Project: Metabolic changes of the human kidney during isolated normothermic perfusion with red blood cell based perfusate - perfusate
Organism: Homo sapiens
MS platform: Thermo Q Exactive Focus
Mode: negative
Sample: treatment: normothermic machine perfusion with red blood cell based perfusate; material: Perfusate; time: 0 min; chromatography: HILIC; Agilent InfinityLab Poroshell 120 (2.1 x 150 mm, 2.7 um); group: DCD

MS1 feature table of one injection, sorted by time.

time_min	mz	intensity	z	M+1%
12.64	119.070	6.0e4	-	-
12.64	466.935	5.9e4	-	-
12.64	265.148	4.5e4	-	-
12.64	99.033	3.3e4	-	-
12.64	232.965	1.4e5	-	-
12.64	294.904	6.9e4	-	-
12.64	222.933	5.9e4	-	-
12.64	272.883	5.5e4	-	-
12.64	254.961	3.9e4	-	-
12.65	82.003	1.7e5	-	-
12.65	614.090	1.3e5	-	-
12.65	393.918	8.0e4	-	-
12.65	166.022	6.8e4	-	-
12.65	287.397	5.3e4	-	-
12.65	133.014	4.9e4	-	-
12.65	131.072	4.1e4	-	-
12.66	406.888	2.1e5	-	-
12.66	446.880	1.1e5	-	-
12.66	547.936	8.4e4	-	-
12.66	384.931	8.0e4	-	-
12.66	444.926	6.1e4	-	-
12.66	681.967	3.7e4	-	-
12.66	390.063	8.5e4	-	-
12.66	436.928	7.2e4	-	-
12.66	280.968	6.1e4	-	-
12.66	354.892	5.8e4	-	-
12.67	330.989	1.3e5	-	-
12.67	188.059	4.9e4	-	-
12.67	474.045	3.8e4	-	-
12.67	588.009	1.9e5	-	-
12.67	163.087	1.4e5	-	-
12.67	330.963	1.1e5	-	-
12.67	192.911	9.0e4	-	-
12.67	196.866	8.8e4	-	-
12.67	442.992	7.3e4	-	-
12.67	177.983	6.3e4	-	-
12.67	364.903	6.0e4	-	-
12.68	140.981	1.2e5	-	-
12.68	184.994	8.2e4	-	-
12.68	468.859	4.6e4	-	-
12.68	169.011	7.3e4	-	-
12.68	452.080	7.1e4	-	-
12.68	76.979	5.9e4	-	-
12.68	296.913	4.6e4	-	-
12.69	370.077	9.7e4	-	-
12.69	205.974	8.0e4	-	-
12.69	119.000	6.0e4	-	-
12.69	241.217	5.1e4	-	-
12.69	219.175	5.0e4	-	-
12.69	594.856	3.7e4	-	-
12.69	430.849	5.5e4	-	-
12.69	311.086	5.0e4	-	-
12.70	305.875	8.6e4	-	-
12.70	137.996	6.3e4	-	-
12.70	174.908	4.9e4	-	-
12.70	140.982	1.7e5	-	-
12.70	141.053	1.2e5	-	-
12.70	364.877	1.1e5	-	-
12.70	171.027	8.9e4	-	-
12.70	386.885	8.3e4	-	-
12.71	342.895	8.4e4	-	-
12.71	137.036	7.3e4	-	-
12.71	354.924	6.3e4	-	-
12.71	178.963	4.3e4	-	-
12.71	378.899	3.7e4	-	-
12.71	98.980	3.4e4	-	-
12.71	337.925	3.1e4	-	-
12.72	566.027	1.6e5	-	-
12.72	124.040	8.9e4	-	-
12.72	302.947	5.8e4	-	-
12.72	444.900	4.6e4	-	-
12.72	116.035	4.4e4	-	-
12.72	227.101	4.2e4	-	-
12.72	82.003	1.3e5	-	-
12.72	74.033	4.9e4	-	-
12.73	182.988	1.6e5	-	-
12.73	376.907	4.7e4	-	-
12.73	310.935	1.4e5	-	-
12.73	188.059	5.7e4	-	-
12.73	499.873	5.6e4	-	-
12.73	408.867	5.3e4	-	-
12.73	168.050	5.2e4	-	-
12.73	254.897	5.1e4	-	-
12.73	117.056	3.7e4	-	-
12.73	119.947	3.4e4	-	-
12.74	141.060	2.7e5	-	-
12.74	324.884	2.6e5	-	-
12.74	429.106	2.3e5	-	-
12.74	101.010	8.4e4	-	-
12.74	115.076	8.4e4	-	-
12.74	142.245	7.4e4	-	-
12.74	430.849	5.8e4	-	-
12.74	131.072	4.0e4	-	-
12.74	248.960	1.1e5	-	-
12.74	374.906	1.1e5	-	-
12.75	248.057	7.7e4	-	-
12.75	272.922	6.5e4	-	-
12.75	478.841	6.3e4	-	-
12.75	492.890	4.5e4	-	-
12.75	396.911	4.3e4	-	-
12.75	198.965	1.4e5	-	-
12.75	253.217	3.9e4	-	-
12.76	228.932	2.2e5	-	-
12.76	143.071	5.5e4	-	-
12.76	162.978	5.1e4	-	-
12.76	439.107	4.4e4	-	-
12.76	140.969	1.1e5	-	-
12.76	165.951	7.6e4	-	-
12.76	142.245	6.9e4	-	-
12.76	302.947	5.0e4	-	-
12.76	534.835	4.2e4	-	-
12.76	206.950	3.8e4	-	-
12.76	410.888	3.7e4	-	-
12.76	293.927	3.4e4	-	-
12.77	314.908	2.1e5	-	-
12.77	164.978	1.3e5	-	-
12.77	430.098	9.7e4	-	-
12.77	194.410	5.3e4	-	-
12.77	288.083	4.8e4	-	-
12.77	140.009	4.0e4	-	-
12.77	178.963	3.4e4	-	-
12.77	272.958	3.3e4	-	-
12.77	444.952	3.3e4	-	-
12.78	132.868	1.0e5	-	-
12.78	344.319	5.1e4	-	-
12.78	169.011	4.2e4	-	-
12.78	293.176	3.6e4	-	-
12.78	474.046	4.0e4	-	-
12.79	173.072	5.1e4	-	-
12.79	364.903	5.1e4	-	-
12.79	188.939	2.3e5	-	-
12.79	141.055	8.3e4	-	-
12.79	140.983	8.0e4	-	-
12.79	392.042	7.1e4	-	-
12.79	452.064	6.9e4	-	-
12.79	144.111	6.0e4	-	-
12.79	658.774	5.3e4	-	-
12.79	201.412	4.8e4	-	-
12.79	589.011	4.0e4	-	-
12.79	337.236	3.8e4	-	-
12.80	274.887	4.6e4	-	-
12.80	135.045	4.6e4	-	-
12.80	128.980	3.3e4	-	-
12.80	306.876	3.3e4	-	-
12.80	125.900	3.1e4	-	-
12.81	174.895	2.6e5	-	-
12.81	280.921	2.5e5	-	-
12.81	82.003	9.6e4	-	-
12.81	138.999	5.0e4	-	-
12.81	254.961	3.7e4	-	-
12.81	317.976	3.1e4	-	-
12.81	386.911	3.1e4	-	-
12.81	139.080	4.0e4	-	-
12.81	296.913	3.3e4	-	-
12.82	175.020	2.3e5	-	-
12.82	162.978	5.4e4	-	-
12.82	119.001	4.2e4	-	-
12.83	197.012	7.8e4	-	-
12.83	178.980	4.5e4	-	-
12.83	254.371	4.4e4	-	-
12.84	190.955	4.4e4	-	-
12.85	143.999	7.3e4	-	-
12.85	232.915	6.6e4	-	-
12.85	94.990	5.4e4	-	-
12.85	134.865	5.4e4	-	-
12.85	188.059	4.9e4	-	-
12.85	140.976	4.3e4	-	-
12.85	96.986	3.1e4	-	-
12.85	143.071	5.7e4	-	-
12.85	185.155	3.3e4	-	-
12.85	145.051	3.1e4	-	-
12.86	158.970	6.0e4	-	-
12.86	231.023	3.6e4	-	-
12.86	139.804	3.6e4	-	-
12.86	140.138	3.1e4	-	-
12.86	174.893	2.4e5	-	-
12.86	201.026	8.0e4	-	-
12.86	142.245	4.5e4	-	-
12.86	315.254	4.1e4	-	-
12.86	293.926	3.9e4	-	-
12.87	308.060	1.4e5	-	-
12.87	243.135	3.3e4	-	-
12.87	147.049	4.3e4	-	-
12.87	417.869	3.5e4	-	-
12.88	229.119	8.5e4	-	-
12.88	201.412	6.1e4	-	-
12.88	119.070	5.1e4	-	-
12.88	116.035	4.9e4	-	-
12.88	115.007	2.8e5	-	-
12.88	466.014	1.2e5	-	-
12.89	187.072	4.7e4	-	-
12.89	274.887	3.7e4	-	-
12.89	196.865	6.6e4	-	-
12.89	178.963	4.9e4	-	-
12.89	167.987	3.7e4	-	-
12.90	117.019	9.4e4	-	-
12.90	162.978	3.4e4	-	-
12.91	129.019	2.1e5	-	-
12.91	140.969	6.2e4	-	-
12.91	125.900	5.6e4	-	-
